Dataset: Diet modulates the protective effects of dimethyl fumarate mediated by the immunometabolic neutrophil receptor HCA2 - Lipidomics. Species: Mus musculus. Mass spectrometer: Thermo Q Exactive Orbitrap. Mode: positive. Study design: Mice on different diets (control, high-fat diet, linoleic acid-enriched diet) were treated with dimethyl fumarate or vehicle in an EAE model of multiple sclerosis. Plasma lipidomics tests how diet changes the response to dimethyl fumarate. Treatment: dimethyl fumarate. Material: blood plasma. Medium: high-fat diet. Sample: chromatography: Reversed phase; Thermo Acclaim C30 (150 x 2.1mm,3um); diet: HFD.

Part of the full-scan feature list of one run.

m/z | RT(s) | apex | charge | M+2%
2038.886 | 462 | 1.5e6 | - | -
1962.364 | 462 | 1.4e6 | 2 | -
1621.598 | 462 | 1.2e6 | 2 | -
1595.080 | 462 | 1.2e6 | 1 | -
2030.870 | 462 | 1.1e6 | - | -
793.052 | 462 | 1.1e6 | - | -
1976.377 | 462 | 1.0e6 | - | -
818.565 | 466 | 6.9e6 | 1 | -
1240.819 | 466 | 2.8e6 | - | -
804.042 | 466 | 1.2e6 | - | -
719.458 | 466 | 8.4e5 | - | -
1687.070 | 470 | 4.4e6 | 1 | -
1617.080 | 470 | 2.5e6 | - | -
1640.074 | 470 | 1.2e6 | - | -
980.680 | 470 | 1.0e6 | 2 | -
1721.069 | 470 | 6.9e5 | - | -
859.529 | 473 | 9.3e6 | 1 | -
881.513 | 473 | 7.9e6 | 1 | -
1663.069 | 473 | 4.3e6 | 1 | -
1685.050 | 473 | 2.5e6 | 1 | -
1208.330 | 473 | 2.3e6 | - | -
718.537 | 473 | 2.0e6 | 1 | -
1183.324 | 473 | 2.0e6 | - | -
1194.823 | 473 | 1.8e6 | - | -
715.574 | 473 | 1.5e6 | 1 | -
1636.588 | 473 | 1.4e6 | 1 | -
1737.084 | 473 | 1.1e6 | - | -
936.651 | 473 | 9.9e5 | - | -
1245.299 | 473 | 8.0e5 | 1 | -
1641.086 | 476 | 9.8e6 | - | -
1611.112 | 476 | 9.6e6 | - | -
1643.093 | 476 | 5.6e6 | - | -
1195.329 | 476 | 5.4e6 | 2 | -
738.540 | 476 | 4.1e6 | 1 | -
1586.610 | 476 | 3.2e6 | - | -
1599.612 | 476 | 2.9e6 | - | -
1625.593 | 476 | 2.2e6 | 1 | -
821.528 | 476 | 2.1e6 | - | -
1574.605 | 476 | 1.9e6 | 2 | -
1655.099 | 476 | 1.6e6 | - | -
